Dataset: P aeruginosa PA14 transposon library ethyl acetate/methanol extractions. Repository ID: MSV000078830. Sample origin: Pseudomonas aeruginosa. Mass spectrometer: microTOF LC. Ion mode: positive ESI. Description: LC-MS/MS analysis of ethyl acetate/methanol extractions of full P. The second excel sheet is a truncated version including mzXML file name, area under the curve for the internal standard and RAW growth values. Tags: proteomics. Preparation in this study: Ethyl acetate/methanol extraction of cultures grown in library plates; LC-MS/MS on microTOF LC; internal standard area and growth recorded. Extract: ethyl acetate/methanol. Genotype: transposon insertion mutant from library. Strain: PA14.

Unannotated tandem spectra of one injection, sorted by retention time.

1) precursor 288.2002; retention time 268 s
ProductMz: 288.198 286.183 270.184 214.122 200.102 198.092 188.073 187.093 186.088 176.069 175.063 173.080 172.076 162.055 160.072 159.068 158.061 147.070
int: 100 9 3 2 2 2 3 2 10 3 14 3 9 8 4 36 3 2

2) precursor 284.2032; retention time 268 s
ProductMz: 284.202 213.113 201.078 200.111 199.094 198.094 188.069 186.057 185.090 184.073 183.073 175.062 172.075 162.061 160.073 159.069 147.065 146.060
int: 100 7 13 9 13 31 15 44 10 24 13 50 40 8 23 70 8 8

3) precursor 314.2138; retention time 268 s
ProductMz: 312.197 245.105 216.100 212.108 209.085 202.085 198.093 196.072 188.068 184.076 176.064 175.070 173.079 172.078 162.055 160.074 159.067 158.060
int: 25 31 33 18 19 26 40 24 20 100 29 22 34 64 49 61 74 82

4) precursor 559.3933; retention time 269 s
ProductMz: 289.202 288.196 273.204 272.202 271.189 270.186
int: 14 68 25 100 5 34

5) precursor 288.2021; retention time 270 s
ProductMz: 288.200 270.185 186.092 175.063 173.081 172.077 162.056 160.072 159.069 158.061
int: 100 3 13 6 3 12 12 5 55 5

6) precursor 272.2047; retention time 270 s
ProductMz: 272.203 270.186 198.090 186.088 185.083 184.076 175.063 173.081 172.077 168.081 160.072 159.069
int: 100 23 1 3 7 15 2 4 15 2 4 29

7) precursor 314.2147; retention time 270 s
ProductMz: 314.211 312.197 296.202 212.109 196.072 188.072 186.089 185.079 184.077 176.068 175.060 173.078 172.075 162.055 160.072 159.067 158.062 146.059
int: 100 8 29 18 8 22 9 9 40 12 20 12 28 13 16 63 18 9

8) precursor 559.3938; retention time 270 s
ProductMz: 289.195 288.197 273.209 272.203 271.189 270.186
int: 19 100 21 78 15 49

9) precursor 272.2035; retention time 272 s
ProductMz: 272.201 270.187 200.104 188.070 186.081 185.084 184.075 175.061 173.081 172.076 168.081 160.074 159.068 147.067 146.059
int: 100 33 2 2 4 9 23 5 4 23 3 5 40 3 2

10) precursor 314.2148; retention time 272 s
ProductMz: 314.212 226.118 210.092 198.089 196.077 188.071 185.078 184.076 176.068 175.060 174.054 173.079 172.076 162.052 160.072 159.068 158.060 146.060
int: 100 7 8 9 12 16 14 26 13 15 7 7 45 10 12 42 24 9

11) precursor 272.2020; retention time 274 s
ProductMz: 272.200 270.184 200.100 198.087 188.069 187.068 186.060 185.083 184.075 175.062 173.079 172.075 168.080 162.059 160.072 159.068 147.067 146.064
int: 100 28 1 2 2 2 9 9 24 10 3 19 3 1 3 28 2 2

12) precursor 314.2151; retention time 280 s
ProductMz: 314.213 312.200 216.100 198.093 196.074 188.071 186.086 185.083 184.076 176.069 175.062 174.057 172.076 162.056 160.072 159.069 158.059 146.059
int: 100 20 10 13 13 12 13 25 71 15 26 9 24 25 14 55 20 12

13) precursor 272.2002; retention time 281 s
ProductMz: 272.199 270.186 215.053 209.048 189.072 188.073 187.088 186.077 185.078 184.075 175.061 174.092 172.074 161.062 160.082 159.066 147.062 146.058
int: 100 35 4 4 7 6 6 6 21 39 18 7 40 5 10 30 4 9

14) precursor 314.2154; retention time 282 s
ProductMz: 314.213 296.202 212.106 199.097 198.093 188.070 185.084 184.076 183.068 176.070 175.063 174.056 173.080 172.076 162.055 160.072 159.068 158.062
int: 100 9 5 5 8 6 5 18 5 8 13 6 7 37 8 7 44 9

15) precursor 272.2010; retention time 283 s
ProductMz: 272.200 270.185 247.988 228.965 228.136 213.123 200.060 199.088 198.091 188.074 185.082 184.072 176.070 175.062 172.081 160.071 159.066 147.929
int: 100 89 8 7 8 7 8 10 10 21 21 34 15 27 21 11 52 7

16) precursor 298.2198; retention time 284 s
ProductMz: 298.217 296.205 212.107 211.096 210.091 198.093 196.072 186.082 185.082 184.077 183.066 173.082 172.077 160.073 159.069 155.075 146.056 145.058
int: 100 41 4 9 16 5 6 4 4 20 12 9 42 9 39 3 4 4

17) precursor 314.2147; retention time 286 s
ProductMz: 314.213 312.222 245.106 224.111 198.093 196.074 188.072 186.085 185.082 184.074 183.068 176.069 175.062 172.077 162.056 160.071 159.069 146.060
int: 100 8 4 4 16 4 16 7 8 10 6 5 15 13 8 7 26 9

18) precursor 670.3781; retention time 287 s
ProductMz: 537.222 527.320 503.246 410.176 409.175 382.266 381.264 333.120 319.123 315.101 263.039 245.029 227.021 211.136 189.002 175.056 153.129 132.978
int: 10 19 16 9 10 9 100 12 9 20 13 12 9 9 10 9 12 10

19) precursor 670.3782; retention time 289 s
ProductMz: 527.322 503.251 409.174 387.205 381.263 378.351 357.190 323.136 315.102 305.123 289.199 245.060 231.075 211.125 185.016 171.139 171.067 120.028
int: 37 58 36 22 75 19 30 27 100 19 25 26 21 32 29 42 37 20

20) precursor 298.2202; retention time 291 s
ProductMz: 298.217 296.200 212.109 210.088 198.091 186.090 185.080 184.077 183.067 175.067 173.080 172.077 168.081 160.075 159.068
int: 100 8 3 2 5 8 18 34 3 3 5 24 4 3 46

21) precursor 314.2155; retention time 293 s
ProductMz: 314.212 312.231 202.084 199.090 198.091 188.069 185.082 184.076 183.070 176.070 175.063 174.054 172.075 162.056 160.070 159.068 147.064 146.060
int: 100 8 4 2 8 14 3 9 4 5 24 7 8 5 2 16 3 9

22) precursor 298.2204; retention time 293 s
ProductMz: 298.217 296.202 214.124 210.087 200.100 198.090 197.086 186.088 185.081 184.076 183.070 173.081 172.076 168.082 160.071 159.068 158.059
int: 100 5 2 3 2 7 2 11 20 37 3 5 20 6 3 27 2

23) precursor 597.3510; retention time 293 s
ProductMz: 561.289 517.190 378.251 331.147 315.206 314.208 313.361 312.221 298.215 288.196 287.139 286.177 274.064 263.040 260.106 227.097 227.030 85.030
int: 10 11 9 8 10 100 11 24 19 10 7 20 9 9 9 9 10 8

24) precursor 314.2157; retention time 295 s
ProductMz: 314.212 312.226 240.141 198.091 188.072 186.066 185.084 184.074 176.068 175.063 174.056 172.076 162.056 160.073 159.068 158.063 147.070 146.058
int: 100 9 3 20 12 5 6 11 5 27 8 17 11 3 25 5 4 8

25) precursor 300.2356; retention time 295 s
ProductMz: 300.233 298.218 198.090 186.090 185.084 184.076 173.081 172.076 160.071 159.068
int: 100 66 3 4 13 24 5 16 5 28

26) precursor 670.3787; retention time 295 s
ProductMz: 561.279 555.234 537.223 527.328 503.250 409.175 391.165 381.260 333.115 317.124 315.107 288.192 263.044 245.036 211.133 171.136 129.056 85.029
int: 15 14 36 27 35 16 18 100 15 33 84 11 19 39 21 16 11 13

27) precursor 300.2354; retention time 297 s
ProductMz: 300.233 298.217 198.094 186.088 185.083 184.077 173.082 172.076 168.084 160.073 159.070
int: 100 47 2 5 11 14 6 16 3 3 22

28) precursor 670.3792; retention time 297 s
ProductMz: 555.244 537.219 527.317 504.260 503.247 409.112 381.257 373.154 341.282 333.119 315.103 313.121 305.125 269.096 263.050 221.064 211.128 171.140
int: 10 12 18 9 24 13 100 11 13 22 66 10 11 13 17 9 22 11

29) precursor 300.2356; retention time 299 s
ProductMz: 300.232 298.217 186.090 185.084 184.076 175.064 173.081 172.075 168.078 160.070 159.068 158.058
int: 100 53 4 10 23 2 4 20 4 4 28 2

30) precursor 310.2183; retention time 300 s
ProductMz: 310.216 272.189 263.128 245.105 226.096 214.093 211.101 207.053 198.095 188.075 186.078 184.072 175.066 174.060 172.082 165.008 159.067 146.064
int: 100 12 17 34 12 17 21 14 14 37 20 26 46 17 27 14 74 24

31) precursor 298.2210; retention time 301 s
ProductMz: 298.219 198.090 186.090 185.082 184.076 173.081 172.076 168.081 160.071 159.068
int: 100 3 6 21 40 2 14 5 2 21

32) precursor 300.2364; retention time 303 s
ProductMz: 300.234 298.217 198.093 186.089 185.083 184.076 173.082 172.077 168.081 160.074 159.068
int: 100 22 2 3 7 15 4 19 2 4 25

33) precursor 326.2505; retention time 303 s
ProductMz: 326.247 324.231 256.164 226.131 200.107 199.097 198.090 196.074 186.089 185.081 184.075 183.067 176.069 173.080 172.075 168.085 160.077 159.068
int: 100 52 3 3 4 8 29 3 6 13 18 6 2 3 51 3 5 23

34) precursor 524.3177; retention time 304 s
ProductMz: 433.242 409.181 381.266 357.191 300.229 290.157 287.133 276.200 272.140 263.125 263.060 245.035 221.029 211.132 182.992 169.048 155.004 153.127
int: 14 20 100 52 13 13 21 13 14 16 16 17 17 81 13 22 14 14

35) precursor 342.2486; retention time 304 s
ProductMz: 340.227 324.236 244.132 238.117 237.105 214.112 198.090 196.076 186.090 185.082 184.075 175.063 172.076 162.055 160.076 159.067 158.063 130.069
int: 100 22 13 16 13 14 49 12 12 14 20 21 34 15 15 55 11 17

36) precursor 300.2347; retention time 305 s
ProductMz: 300.232 298.215 242.151 186.081 185.084 184.075 175.057 173.083 172.074 168.080 159.067 147.070 146.059
int: 100 63 3 5 11 19 6 4 19 5 19 3 3

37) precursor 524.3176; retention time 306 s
ProductMz: 415.235 381.259 375.963 374.148 357.191 329.144 317.139 305.127 281.127 263.122 263.049 245.108 211.129 171.992 153.124 135.115 98.975 85.028
int: 38 100 13 13 77 13 15 26 17 15 16 17 71 12 12 13 20 29

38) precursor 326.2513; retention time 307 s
ProductMz: 326.249 324.233 238.121 212.105 211.092 200.101 199.098 198.093 186.089 185.084 184.075 183.067 174.091 173.082 172.076 160.078 159.070 146.063
int: 100 43 2 2 2 2 2 21 3 5 19 2 3 8 17 5 17 2

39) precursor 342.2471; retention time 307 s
ProductMz: 340.220 324.228 314.261 254.169 240.231 228.143 221.077 210.113 200.110 198.088 188.074 184.074 176.078 175.060 172.076 162.051 161.078 159.068
int: 22 29 27 19 30 18 19 19 37 40 21 37 35 43 100 27 19 79

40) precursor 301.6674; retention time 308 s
ProductMz: 299.218 258.076 245.046 233.102 212.231 201.071 192.975 190.046 186.056 185.079 175.063 172.076 160.074 159.067 151.046 146.057 131.074 91.057
int: 60 23 19 23 31 17 21 20 64 35 61 100 36 88 18 21 17 17

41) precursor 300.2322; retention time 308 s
ProductMz: 300.230 298.219 256.165 214.113 200.087 191.058 186.067 185.084 184.075 180.076 176.070 175.062 173.079 172.075 168.079 159.071 145.067 85.030
int: 100 65 5 5 4 6 6 14 36 6 4 7 8 21 5 16 4 6

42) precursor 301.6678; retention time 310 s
ProductMz: 296.189 246.034 217.077 202.084 200.114 198.094 189.039 188.068 187.056 186.082 176.069 175.062 174.057 172.987 172.079 159.069 133.051 119.066
int: 16 14 19 16 16 17 18 42 27 30 29 100 33 15 26 42 18 15

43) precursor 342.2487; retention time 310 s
ProductMz: 286.193 254.138 245.105 240.220 237.226 226.042 214.089 210.090 200.107 186.079 184.072 175.070 173.074 172.076 162.058 161.013 159.065 158.050
int: 25 40 74 28 25 33 25 41 66 28 70 31 27 80 63 28 100 27

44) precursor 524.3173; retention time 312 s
ProductMz: 443.378 409.171 381.257 380.362 374.148 368.314 358.201 357.190 317.126 305.124 245.098 227.088 221.039 211.128 184.049 171.134 159.068 158.995
int: 11 13 100 12 10 10 15 94 17 15 15 10 10 89 10 16 10 14

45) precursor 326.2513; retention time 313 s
ProductMz: 326.248 324.234 261.002 214.127 212.110 210.091 200.110 199.098 198.093 186.088 185.082 184.074 183.067 173.083 172.076 160.072 159.069 146.025
int: 100 29 2 2 2 4 2 6 12 8 7 11 5 4 33 6 18 2

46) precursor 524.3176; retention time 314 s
ProductMz: 415.229 381.261 357.185 287.115 281.127 263.118 257.094 245.107 227.098 221.030 211.128 203.092 201.010 187.053 158.993 136.127 129.053 71.047
int: 10 100 61 12 8 19 9 9 11 9 46 7 7 17 7 7 9 14

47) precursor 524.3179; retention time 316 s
ProductMz: 411.209 409.180 381.261 357.188 349.164 331.142 329.122 317.131 305.125 289.124 269.110 263.118 245.108 245.033 221.103 211.132 153.126 85.029
int: 16 16 100 72 12 21 13 16 27 11 14 17 22 15 12 48 30 18

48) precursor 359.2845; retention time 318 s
ProductMz: 324.363 171.142 154.129 153.127 136.118 135.116 109.102 108.090 107.088 97.067 95.084 93.071 87.040 85.100 83.059 79.056 69.072 67.055
int: 7 11 17 74 13 100 19 6 18 18 15 26 8 7 7 8 9 8

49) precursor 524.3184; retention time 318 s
ProductMz: 433.242 415.233 409.176 391.157 381.261 357.186 331.142 305.123 287.114 263.115 263.045 245.106 245.037 221.037 211.131 158.996 153.125 85.030
int: 21 20 16 20 100 87 17 35 33 28 24 37 20 14 59 15 20 25

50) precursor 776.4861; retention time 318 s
ProductMz: 562.304 561.296 544.288 543.282 451.284 415.240 409.173 373.158 357.211 329.130 317.129 287.122 271.118 245.100 191.018 171.138 129.056 85.029
int: 21 100 30 68 24 14 25 18 15 15 26 26 13 22 17 29 15 22

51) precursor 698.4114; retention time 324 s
ProductMz: 589.318 571.308 555.352 537.210 503.245 410.295 409.293 409.167 391.171 315.104 263.047 245.032 239.086 214.073 211.131 203.018 181.153 85.031
int: 17 15 27 26 37 16 68 16 17 100 43 21 17 17 23 16 17 34

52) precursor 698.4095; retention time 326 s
ProductMz: 555.340 503.241 410.176 409.299 402.109 341.211 315.109 305.135 272.326 257.104 245.040 211.130 205.031 203.012 185.001 171.067 129.063 85.030
int: 84 66 35 88 44 42 100 39 40 41 40 46 40 39 38 33 41 36

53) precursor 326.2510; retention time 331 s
ProductMz: 326.249 287.116 273.142 271.124 264.961 261.270 245.097 221.109 211.076 207.053 191.050 190.029 186.091 185.078 184.076 172.078 168.089 159.068
int: 100 6 6 6 5 5 5 6 6 8 4 7 6 8 24 14 6 17

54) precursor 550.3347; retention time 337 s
ProductMz: 441.253 409.171 407.279 399.238 357.190 331.134 317.132 305.126 287.116 271.121 263.043 221.020 211.132 203.021 201.004 173.010 171.131 158.994
int: 13 14 100 12 68 16 25 17 13 17 28 12 38 28 13 14 17 11

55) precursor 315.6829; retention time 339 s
ProductMz: 309.880 309.096 296.338 245.105 211.099 202.085 200.069 198.078 196.077 189.071 188.067 186.048 175.066 174.054 147.070 146.059 112.085 98.977
int: 28 28 31 41 32 27 58 34 29 29 87 46 100 84 30 43 29 33

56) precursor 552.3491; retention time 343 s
ProductMz: 537.362 427.228 425.261 409.299 385.223 357.190 273.140 263.049 245.036 239.165 211.131 199.174 187.062 163.145 161.009 153.130 98.977 85.032
int: 22 17 17 100 48 75 24 25 47 50 61 17 42 25 17 21 24 26

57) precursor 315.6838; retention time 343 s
ProductMz: 273.141 256.154 245.116 239.184 213.076 203.019 201.005 196.024 189.079 188.073 186.054 176.069 175.062 161.037 153.027 146.062 136.991 128.995
int: 53 24 26 18 18 19 33 35 60 96 27 26 100 22 18 65 22 20

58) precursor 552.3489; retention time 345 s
ProductMz: 409.295 409.159 391.154 385.223 357.191 340.318 305.131 304.167 287.122 273.140 255.130 239.160 219.025 211.125 203.021 201.008 185.010 85.030
int: 100 23 22 87 75 33 18 23 46 27 22 19 20 41 33 19 24 29

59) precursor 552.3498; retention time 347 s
ProductMz: 443.260 409.289 391.158 385.217 376.123 357.187 331.148 274.149 263.045 260.148 239.162 221.105 221.010 211.130 172.143 153.129 129.031 112.991
int: 29 100 22 19 18 58 23 23 24 18 28 22 16 81 23 16 18 18

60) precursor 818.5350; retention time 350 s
ProductMz: 613.395 590.329 589.327 572.327 571.318 479.828 479.314 437.179 421.273 394.750 331.135 317.119 288.203 273.137 255.134 171.134 129.056 85.030
int: 29 22 100 42 51 20 21 24 17 23 19 18 19 33 17 18 22 20

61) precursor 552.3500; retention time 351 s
ProductMz: 425.260 410.191 409.293 409.171 391.154 385.217 357.185 331.137 329.138 305.135 291.140 273.137 263.043 239.169 237.136 211.130 199.168 169.043
int: 19 20 100 22 23 27 70 26 21 19 34 37 20 19 19 50 20 18

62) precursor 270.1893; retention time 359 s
ProductMz: 219.204 196.077 186.057 184.075 172.079 168.085 160.072 159.064 131.052
int: 32 20 20 100 11 29 44 38 28

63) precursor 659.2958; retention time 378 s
ProductMz: 657.643 590.767 525.180 475.202 425.392 399.888 393.098 391.173 371.207 345.143 339.212 333.973 333.065 292.875 290.121 202.973
int: 69 100 55 74 60 48 62 55 71 55 74 45 81 71 76 76

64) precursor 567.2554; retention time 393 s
ProductMz: 567.249 523.267 498.205 307.260 296.068 295.054 294.059 284.298 265.247 195.185 178.164 167.061 151.145 149.133 111.105 109.095 107.088 84.086
int: 50 8 10 8 11 10 100 9 20 8 8 9 9 8 10 8 8 8

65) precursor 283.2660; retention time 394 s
ProductMz: 227.116 226.098 202.088 200.059 198.090 197.077 196.102 186.057 175.061 160.076 159.071 149.127 121.109 120.056 107.083 97.102 93.069 69.068
int: 9 100 16 11 10 9 9 64 10 9 10 11 10 14 13 9 9 11

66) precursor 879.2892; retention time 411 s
ProductMz: 475.105 474.106 473.101 472.106 471.105 288.030 286.032 173.117 172.115 116.052
int: 4 9 47 21 100 5 9 4 34 9

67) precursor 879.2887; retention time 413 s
ProductMz: 475.101 474.100 473.100 472.107 471.105 286.040 172.115 128.142 116.055
int: 4 9 56 19 100 6 26 6 8

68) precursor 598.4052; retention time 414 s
ProductMz: 598.402 596.288 579.343 498.120 497.285 410.214 332.146 314.219 289.199 287.208 286.178 268.177 260.163 258.157 188.065 172.075 166.083 86.103
int: 32 100 9 10 16 7 9 13 8 7 6 7 7 7 10 6 10 8

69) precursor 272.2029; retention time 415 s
ProductMz: 270.185 202.084 187.087 185.084 184.076 179.050 175.062 173.078 172.074 160.072 159.065 149.062 130.075
int: 58 15 13 28 58 12 19 57 69 11 100 14 19

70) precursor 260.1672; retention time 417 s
ProductMz: 258.186 214.136 202.083 190.080 188.073 186.081 176.076 175.060 174.052 162.057 161.044 160.067 148.067 147.065 146.061 111.868
int: 9 7 8 11 13 8 9 100 18 10 9 13 10 11 32 7

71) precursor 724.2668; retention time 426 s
ProductMz: 686.241 685.233 684.231 683.236 670.208 669.206 668.219 667.201 629.162 549.218 493.144 484.249 417.106 415.118 361.047 359.041 333.041 219.177
int: 10 41 26 100 4 7 6 15 4 10 4 4 5 7 6 7 6 6

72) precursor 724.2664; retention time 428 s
ProductMz: 722.349 701.269 686.250 685.233 684.233 683.234 669.202 668.223 667.211 629.159 627.160 549.221 433.112 417.119 415.108 399.076 377.067 333.045
int: 7 5 8 39 33 100 9 5 6 8 5 5 11 6 13 9 9 7

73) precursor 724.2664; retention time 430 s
ProductMz: 686.231 685.445 685.231 684.235 683.234 670.190 669.198 667.200 629.178 627.171 401.073 399.078 361.045 360.058 359.052 333.031 241.199
int: 11 4 41 22 100 5 5 14 5 7 4 6 5 4 10 4 4

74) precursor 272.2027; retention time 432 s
ProductMz: 272.201 270.182 230.162 200.078 198.082 188.066 187.053 186.084 185.084 184.073 183.116 175.056 174.079 172.076 168.079 159.067 107.081 105.073
int: 100 21 3 3 4 7 3 14 16 13 5 4 3 14 10 28 4 3
